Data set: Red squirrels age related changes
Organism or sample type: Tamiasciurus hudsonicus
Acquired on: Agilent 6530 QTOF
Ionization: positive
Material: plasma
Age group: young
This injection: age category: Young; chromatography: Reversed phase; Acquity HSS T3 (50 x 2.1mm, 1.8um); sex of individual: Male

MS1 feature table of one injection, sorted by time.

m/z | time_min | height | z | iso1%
408.777 | 22.62 | 9.1e3 | 2 | 62
614.344 | 22.62 | 5.9e3 | - | -
297.278 | 22.62 | 4.4e3 | - | -
451.320 | 22.62 | 4.3e3 | - | -
998.702 | 22.62 | 3.4e3 | - | -
522.823 | 22.62 | 3.1e3 | - | -
627.865 | 22.62 | 2.9e3 | - | -
816.529 | 22.62 | 2.6e3 | - | -
704.451 | 22.62 | 1.8e4 | 1 | 44
650.440 | 22.62 | 1.8e4 | 1 | 40
715.405 | 22.62 | 1.7e4 | 1 | 47
672.423 | 22.62 | 7.9e3 | 1 | 62
657.401 | 22.62 | 7.7e3 | 1 | 50
399.312 | 22.62 | 6.1e3 | 1 | 30
494.347 | 22.62 | 4.8e3 | - | -
260.641 | 22.62 | 4.2e3 | - | -
336.174 | 22.62 | 3.5e3 | - | -
658.400 | 22.62 | 3.5e3 | - | -
287.664 | 22.62 | 3.4e3 | - | -
605.319 | 22.62 | 3.0e3 | - | -
352.180 | 22.63 | 1.7e4 | 1 | 24
415.321 | 22.63 | 1.4e4 | 1 | 35
335.256 | 22.63 | 1.4e4 | 1 | 24
437.304 | 22.63 | 1.3e4 | - | -
293.181 | 22.63 | 1.3e4 | 1 | 26
487.357 | 22.63 | 8.4e3 | - | -
443.334 | 22.63 | 8.3e3 | 1 | 31
535.349 | 22.63 | 6.0e3 | 2 | 61
334.207 | 22.63 | 5.0e3 | - | -
700.417 | 22.63 | 4.3e3 | - | -
678.439 | 22.63 | 4.0e3 | - | -
350.178 | 22.63 | 3.9e3 | - | -
516.335 | 22.63 | 2.9e3 | - | -
313.153 | 22.63 | 2.7e3 | - | -
273.666 | 22.64 | 1.3e4 | - | -
99.969 | 22.64 | 1.2e4 | - | -
575.408 | 22.64 | 8.1e3 | - | -
619.436 | 22.64 | 5.9e3 | - | -
535.354 | 22.64 | 5.0e3 | 2 | 73
497.349 | 22.64 | 4.6e3 | - | -
313.275 | 22.64 | 4.4e3 | - | -
255.231 | 22.64 | 3.9e3 | - | -
513.357 | 22.64 | 3.9e3 | - | -
377.275 | 22.64 | 3.4e3 | - | -
664.453 | 22.64 | 3.4e3 | - | -
521.345 | 22.64 | 3.2e3 | - | -
453.327 | 22.64 | 3.1e3 | - | -
391.284 | 22.64 | 3.1e3 | - | -
662.429 | 22.64 | 2.8e3 | - | -
694.422 | 22.64 | 2.8e3 | - | -
283.653 | 22.64 | 2.7e3 | - | -
140.995 | 22.65 | 1.1e4 | - | -
168.982 | 22.65 | 1.0e4 | 1 | 17
141.960 | 22.65 | 1.0e4 | - | -
721.573 | 22.65 | 7.5e3 | - | -
663.461 | 22.65 | 5.9e3 | - | -
466.325 | 22.65 | 5.7e3 | 1 | 49
351.255 | 22.65 | 5.0e3 | - | -
142.991 | 22.65 | 4.8e3 | - | -
701.543 | 22.65 | 4.5e3 | - | -
101.965 | 22.65 | 4.4e3 | - | -
331.283 | 22.65 | 4.0e3 | - | -
501.354 | 22.65 | 3.8e3 | - | -
702.534 | 22.65 | 3.8e3 | - | -
182.976 | 22.65 | 3.8e3 | - | -
174.957 | 22.65 | 3.5e3 | - | -
167.013 | 22.65 | 3.5e3 | - | -
718.433 | 22.65 | 3.3e3 | - | -
751.507 | 22.65 | 3.1e3 | - | -
535.844 | 22.65 | 2.8e3 | - | -
379.283 | 22.66 | 1.7e4 | 1 | 27
145.955 | 22.66 | 1.5e4 | 1 | 9
321.241 | 22.66 | 1.4e4 | - | -
419.316 | 22.66 | 1.1e4 | - | -
441.207 | 22.66 | 1.0e4 | - | -
269.227 | 22.66 | 9.6e3 | - | -
730.454 | 22.66 | 4.8e3 | - | -
116.986 | 22.66 | 4.3e3 | - | -
173.962 | 22.66 | 3.7e3 | - | -
127.958 | 22.66 | 3.7e3 | - | -
432.365 | 22.66 | 3.6e3 | - | -
212.120 | 22.66 | 3.6e3 | - | -
560.358 | 22.66 | 3.4e3 | 1 | 56
638.397 | 22.66 | 3.4e3 | - | -
636.590 | 22.66 | 3.1e3 | - | -
605.308 | 22.66 | 2.8e3 | - | -
732.449 | 22.66 | 2.8e3 | 1 | 50
432.774 | 22.67 | 1.3e4 | 2 | 53
550.384 | 22.67 | 1.1e4 | - | -
964.659 | 22.67 | 9.9e3 | - | -
257.227 | 22.67 | 5.6e3 | - | -
574.374 | 22.67 | 3.6e3 | - | -
563.327 | 22.67 | 3.6e3 | - | -
339.288 | 22.67 | 3.2e3 | - | -
808.031 | 22.67 | 1.8e4 | - | -
311.162 | 22.67 | 1.5e4 | 2 | 32
291.647 | 22.67 | 1.0e4 | - | -
291.151 | 22.67 | 6.6e3 | - | -
608.335 | 22.67 | 5.8e3 | - | -
626.297 | 22.67 | 5.0e3 | - | -
807.024 | 22.67 | 3.6e3 | - | -
921.404 | 22.67 | 3.5e3 | 1 | 68
809.543 | 22.67 | 3.4e3 | - | -
310.163 | 22.67 | 3.3e3 | - | -
965.424 | 22.67 | 3.1e3 | 1 | 70
814.010 | 22.68 | 1.5e4 | 2 | 93
553.830 | 22.68 | 9.2e3 | - | -
813.009 | 22.68 | 5.9e3 | - | -
905.458 | 22.68 | 3.5e3 | - | -
812.509 | 22.68 | 3.3e3 | - | -
877.372 | 22.68 | 3.2e3 | - | -
811.010 | 22.68 | 3.1e3 | - | -
861.433 | 22.68 | 3.1e3 | - | -
949.483 | 22.68 | 2.6e3 | 1 | 83
506.358 | 22.70 | 5.4e3 | - | -
312.160 | 22.72 | 6.7e3 | - | -
806.529 | 22.72 | 6.0e3 | 1 | 34
551.834 | 22.72 | 5.2e3 | - | -
550.829 | 22.72 | 4.6e3 | - | -
810.517 | 22.72 | 3.5e3 | - | -
292.148 | 22.72 | 2.8e3 | - | -
808.539 | 22.73 | 1.5e4 | 2 | 53
622.407 | 22.73 | 8.9e3 | - | -
554.331 | 22.73 | 7.5e3 | 2 | 52
522.822 | 22.73 | 6.7e3 | - | -
784.001 | 22.73 | 5.6e3 | 2 | 96
548.829 | 22.73 | 4.6e3 | - | -
544.846 | 22.73 | 4.4e3 | - | -
809.553 | 22.73 | 4.2e3 | - | -
260.639 | 22.73 | 3.7e3 | - | -
101.965 | 22.73 | 2.6e3 | - | -
329.247 | 22.73 | 1.3e4 | - | -
433.783 | 22.73 | 1.2e4 | - | -
273.258 | 22.73 | 1.2e4 | 1 | 25
619.295 | 22.73 | 1.1e4 | 1 | 50
445.783 | 22.73 | 6.1e3 | - | -
627.467 | 22.73 | 5.8e3 | - | -
638.605 | 22.73 | 3.2e3 | - | -
299.259 | 22.73 | 3.1e3 | - | -
321.240 | 22.74 | 1.2e4 | - | -
441.295 | 22.74 | 1.0e4 | - | -
361.170 | 22.74 | 8.5e3 | - | -
343.195 | 22.74 | 6.9e3 | - | -
104.107 | 22.74 | 5.9e3 | - | -
198.127 | 22.74 | 5.2e3 | - | -
872.568 | 22.74 | 4.1e3 | 1 | 64
297.276 | 22.74 | 3.7e3 | - | -
419.318 | 22.74 | 3.3e3 | - | -
616.270 | 22.74 | 2.7e3 | - | -
693.461 | 22.75 | 1.3e4 | 1 | 64
614.344 | 22.75 | 1.2e4 | - | -
385.274 | 22.75 | 1.2e4 | - | -
604.315 | 22.75 | 1.1e4 | 1 | 39
313.273 | 22.75 | 9.8e3 | - | -
848.573 | 22.75 | 8.0e3 | 1 | 55
830.551 | 22.75 | 6.6e3 | 1 | 59
690.445 | 22.75 | 4.7e3 | - | -
860.535 | 22.75 | 4.6e3 | 1 | 61
712.426 | 22.75 | 4.5e3 | - | -
730.455 | 22.75 | 4.4e3 | 1 | 49
746.462 | 22.75 | 3.8e3 | - | -
452.223 | 22.75 | 3.3e3 | - | -
265.251 | 22.75 | 3.2e3 | - | -
644.399 | 22.75 | 3.1e3 | - | -
656.397 | 22.75 | 3.0e3 | - | -
717.463 | 22.75 | 2.8e3 | - | -
864.535 | 22.75 | 2.7e3 | - | -
522.356 | 22.76 | 1.7e4 | 1 | 35
675.486 | 22.76 | 1.5e4 | - | -
520.344 | 22.76 | 1.2e4 | 1 | 40
263.237 | 22.76 | 1.0e4 | 1 | 23
556.368 | 22.76 | 1.0e4 | 1 | 40
363.295 | 22.76 | 9.4e3 | - | -
842.555 | 22.76 | 8.2e3 | - | -
710.439 | 22.76 | 6.9e3 | - | -
289.250 | 22.76 | 6.1e3 | - | -
681.501 | 22.76 | 6.0e3 | - | -
828.533 | 22.76 | 5.9e3 | - | -
443.314 | 22.76 | 5.9e3 | - | -
834.578 | 22.76 | 5.7e3 | 1 | 54
556.853 | 22.76 | 5.4e3 | - | -
569.359 | 22.76 | 5.1e3 | - | -
850.538 | 22.76 | 4.9e3 | 1 | 54
472.818 | 22.76 | 4.8e3 | - | -
566.331 | 22.76 | 4.2e3 | - | -
740.447 | 22.76 | 3.8e3 | - | -
473.326 | 22.76 | 3.8e3 | - | -
678.464 | 22.76 | 3.6e3 | - | -
568.342 | 22.76 | 3.5e3 | - | -
844.544 | 22.76 | 3.5e3 | - | -
716.441 | 22.76 | 3.4e3 | - | -
884.551 | 22.76 | 3.3e3 | 1 | 66
853.544 | 22.76 | 3.3e3 | - | -
772.476 | 22.76 | 3.2e3 | - | -
696.450 | 22.76 | 3.2e3 | - | -
664.624 | 22.76 | 3.1e3 | - | -
882.525 | 22.76 | 3.1e3 | 1 | 78
692.454 | 22.76 | 3.1e3 | - | -
377.277 | 22.76 | 2.7e3 | - | -
846.551 | 22.76 | 2.6e3 | 1 | 69
